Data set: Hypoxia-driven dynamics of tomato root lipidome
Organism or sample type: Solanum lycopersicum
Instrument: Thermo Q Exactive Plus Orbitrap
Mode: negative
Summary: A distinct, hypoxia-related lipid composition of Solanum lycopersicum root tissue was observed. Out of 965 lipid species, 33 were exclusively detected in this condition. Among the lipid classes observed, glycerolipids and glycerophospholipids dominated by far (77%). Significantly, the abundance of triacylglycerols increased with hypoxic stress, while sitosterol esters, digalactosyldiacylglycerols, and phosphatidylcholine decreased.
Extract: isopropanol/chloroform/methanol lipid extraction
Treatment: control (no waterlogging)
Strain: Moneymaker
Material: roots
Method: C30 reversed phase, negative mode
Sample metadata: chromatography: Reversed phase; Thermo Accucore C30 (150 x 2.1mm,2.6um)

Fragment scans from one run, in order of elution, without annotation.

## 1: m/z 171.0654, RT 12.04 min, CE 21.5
127.0752:100 171.0652:57

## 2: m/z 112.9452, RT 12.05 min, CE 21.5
68.9943:100

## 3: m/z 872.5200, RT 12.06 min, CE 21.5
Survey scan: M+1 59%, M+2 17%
100.9322:17 115.9194:42 158.9745:100 826.5506:2

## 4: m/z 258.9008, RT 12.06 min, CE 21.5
70.4291:3 99.9241:4 200.8582:100

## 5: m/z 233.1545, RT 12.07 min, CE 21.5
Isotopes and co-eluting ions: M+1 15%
83.0486:1 137.9056:1 163.0320:1 176.9393:1 185.1235:1 200.9409:1 219.2374:1 233.1541:100

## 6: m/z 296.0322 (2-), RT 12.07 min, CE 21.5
57.6411:2 77.6785:3 87.9741:3 93.9169:2 97.2681:4 119.6957:3 150.5389:2 163.8790:2 219.0360:5 281.6261:3 296.0321:100 316.5663:3 360.9113:3

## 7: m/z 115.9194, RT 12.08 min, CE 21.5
70.8947:2 70.8979:1 99.9244:12 115.9194:100

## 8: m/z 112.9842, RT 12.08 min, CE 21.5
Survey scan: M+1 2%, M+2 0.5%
68.9942:100 69.6179:4 112.9842:11

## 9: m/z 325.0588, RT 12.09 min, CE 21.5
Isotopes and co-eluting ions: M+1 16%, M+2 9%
161.0166:1 162.0247:29 163.0325:15 325.0588:100

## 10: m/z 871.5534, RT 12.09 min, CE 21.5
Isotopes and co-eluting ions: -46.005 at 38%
98.9378:12 100.9322:13 113.9248:31 115.9194:24 147.0555:4 156.9801:65 157.9835:4 158.9745:64 163.0326:41 165.9783:31 166.9809:7 206.0917:3 293.2527:3 415.2219:3 524.9822:3 590.4166:3 807.5323:6 825.5458:100

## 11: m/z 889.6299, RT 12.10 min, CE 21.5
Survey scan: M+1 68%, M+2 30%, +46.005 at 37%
163.0325:100 889.6310:8

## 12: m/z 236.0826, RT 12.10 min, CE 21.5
69.0071:29 69.0113:100 73.9731:5 84.9672:5 91.9297:9 103.9187:9 107.9245:7 136.9064:5 145.9294:8 174.0086:13 176.0244:57 178.0400:60 183.9258:6 190.9277:6 204.9396:6 236.0826:16

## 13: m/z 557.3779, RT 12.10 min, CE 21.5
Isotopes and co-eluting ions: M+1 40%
61.9295:2 61.9322:5 62.0840:2 147.0554:5 162.0241:3 163.0325:50 245.0754:18 259.0910:3 529.3849:14 539.3688:6 557.3779:100

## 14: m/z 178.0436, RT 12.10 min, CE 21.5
116.9199:4 146.0472:5 161.8873:4 162.0247:66 162.8881:4 174.0076:4 178.0434:100

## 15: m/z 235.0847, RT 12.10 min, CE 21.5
90.9323:63 106.9275:30 111.9437:24 128.9849:32 145.0163:100 146.9593:68 173.0113:36 176.0254:25 178.0399:38 202.9393:29

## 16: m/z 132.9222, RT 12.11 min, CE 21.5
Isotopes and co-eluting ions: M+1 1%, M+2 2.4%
100.9321:9 115.9194:100 116.9194:4 132.9222:19

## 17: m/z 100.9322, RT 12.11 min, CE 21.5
71.0479:1 71.0522:1 100.9321:100

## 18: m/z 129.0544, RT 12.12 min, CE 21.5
81.0956:22 85.0279:45 92.0615:19 99.9245:100 101.0226:27 129.0543:21

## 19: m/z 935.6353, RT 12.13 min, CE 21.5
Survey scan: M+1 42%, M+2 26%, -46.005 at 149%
77.9491:4 90.0268:5 112.9842:10 163.0324:100 165.9778:5 253.1235:5 279.8780:4 311.1814:4 389.0554:5 491.0339:4 519.6102:4 637.4606:5 729.5669:5 751.1497:5 863.3148:5 872.3815:5 889.6339:13

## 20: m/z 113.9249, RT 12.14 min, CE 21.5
59.0486:1 68.9943:20 69.9976:16 97.9299:12 113.9249:100

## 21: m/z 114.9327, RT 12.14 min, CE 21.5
68.9941:6 97.9299:11 99.9243:78 114.9327:100

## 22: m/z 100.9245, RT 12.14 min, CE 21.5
99.9243:28 100.9022:1 100.9247:21 100.9321:100 100.9657:1

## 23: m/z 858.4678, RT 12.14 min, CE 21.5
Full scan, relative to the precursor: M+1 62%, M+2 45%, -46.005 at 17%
100.9322:28 115.9194:73 144.9223:100 144.9587:8 163.0323:4

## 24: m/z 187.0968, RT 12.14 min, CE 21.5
59.0123:3 64.9241:2 80.1121:2 99.9244:5 109.9476:3 115.9195:3 123.0757:3 125.0959:50 126.0995:5 142.8970:16 143.1056:3 143.8977:16 158.8917:19 159.8927:25 181.9820:3 187.0967:100

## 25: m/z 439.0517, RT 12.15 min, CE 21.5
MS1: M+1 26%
68.9941:5 75.9393:4 112.9842:75 162.0253:6 163.0330:4 193.8925:4 325.0588:100 388.9831:4

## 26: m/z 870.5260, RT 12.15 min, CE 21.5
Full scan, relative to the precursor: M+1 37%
70.8931:5 70.8973:4 98.9375:16 113.9248:42 156.9799:100 158.9736:4 163.0324:2 165.9783:15 857.8113:2

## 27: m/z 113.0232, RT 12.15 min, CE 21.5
68.9942:100

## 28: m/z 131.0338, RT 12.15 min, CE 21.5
70.0323:35 70.9711:4 79.0860:3 85.0646:6 87.0438:18 98.9377:6 99.9244:22 113.9248:100 131.0337:6

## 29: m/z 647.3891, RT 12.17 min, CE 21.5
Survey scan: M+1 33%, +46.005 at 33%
163.0325:100 409.1592:4 647.3889:17

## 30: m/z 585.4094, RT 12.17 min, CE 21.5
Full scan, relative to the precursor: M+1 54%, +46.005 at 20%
65.0471:5 68.9636:1 71.0170:7 147.0549:3 163.0325:22 361.1998:1 493.9160:1 557.4124:9 585.4096:100

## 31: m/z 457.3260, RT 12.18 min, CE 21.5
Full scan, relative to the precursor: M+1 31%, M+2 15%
163.0324:25 237.9144:6 292.0802:5 399.3380:6 429.3310:16 431.6782:5 457.3237:100

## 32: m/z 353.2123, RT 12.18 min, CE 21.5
68.9923:64 78.9388:2 353.2121:100

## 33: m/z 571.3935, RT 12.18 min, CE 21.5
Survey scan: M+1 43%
71.0488:5 71.0528:6 112.9843:3 162.0257:3 163.0325:27 204.0538:3 237.2494:2 346.6969:3 543.4009:9 571.3947:100

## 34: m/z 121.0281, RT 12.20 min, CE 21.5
94.8886:3 121.0282:100

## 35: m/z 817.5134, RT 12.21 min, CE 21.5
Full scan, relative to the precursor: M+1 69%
57.9743:1 163.0320:2 216.0166:1 302.1422:1 327.3065:1 589.2838:1 771.4601:4 803.2245:1 817.5140:100

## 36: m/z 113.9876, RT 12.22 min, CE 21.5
59.0486:4 66.9492:3 68.9942:100 69.9976:87 97.9298:62 113.9878:19

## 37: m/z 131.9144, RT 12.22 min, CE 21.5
99.9242:7 100.9322:5 115.9194:100

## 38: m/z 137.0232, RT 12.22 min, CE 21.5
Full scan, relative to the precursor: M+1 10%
52.0043:7 93.0331:100 108.0196:14 137.0232:93

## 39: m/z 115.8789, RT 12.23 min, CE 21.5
99.9243:100 115.8812:5

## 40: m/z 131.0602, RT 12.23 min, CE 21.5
85.0644:3 87.0437:13 98.9377:5 99.9244:22 113.9249:88 131.0603:100

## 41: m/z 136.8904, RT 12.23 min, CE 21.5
93.0331:21 121.9586:2 136.8905:100

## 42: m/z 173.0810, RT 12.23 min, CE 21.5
59.0122:11 93.0368:4 99.9243:34 100.9321:11 111.0802:53 115.9192:26 116.9275:27 127.0156:4 127.1112:6 129.0908:5 129.9343:6 142.8161:4 173.0809:100

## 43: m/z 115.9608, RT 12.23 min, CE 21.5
99.9243:100 115.9616:5

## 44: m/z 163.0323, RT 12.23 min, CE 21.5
71.0341:20 89.9634:4 101.9227:11 117.9183:5 118.9233:14 118.9911:19 119.0489:14 163.0322:100

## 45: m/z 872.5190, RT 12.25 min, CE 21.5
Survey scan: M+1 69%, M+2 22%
100.9321:16 115.9193:44 158.9745:100

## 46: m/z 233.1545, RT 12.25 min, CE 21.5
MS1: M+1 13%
83.0488:1 233.1541:100

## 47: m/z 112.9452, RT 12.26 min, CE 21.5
68.9942:100

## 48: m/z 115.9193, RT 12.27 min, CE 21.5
71.0146:2 71.0178:1 99.9243:12 115.9193:100

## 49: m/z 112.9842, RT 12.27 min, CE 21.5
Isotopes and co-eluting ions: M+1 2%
68.9942:100 69.6187:3 112.9842:11

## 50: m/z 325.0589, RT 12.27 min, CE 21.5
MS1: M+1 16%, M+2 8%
161.0170:1 162.0246:29 163.0325:15 325.0588:100

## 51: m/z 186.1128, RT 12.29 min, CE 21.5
51.0709:4 99.9245:4 125.0959:54 142.8970:17 147.1444:4 158.8922:22 186.1125:100
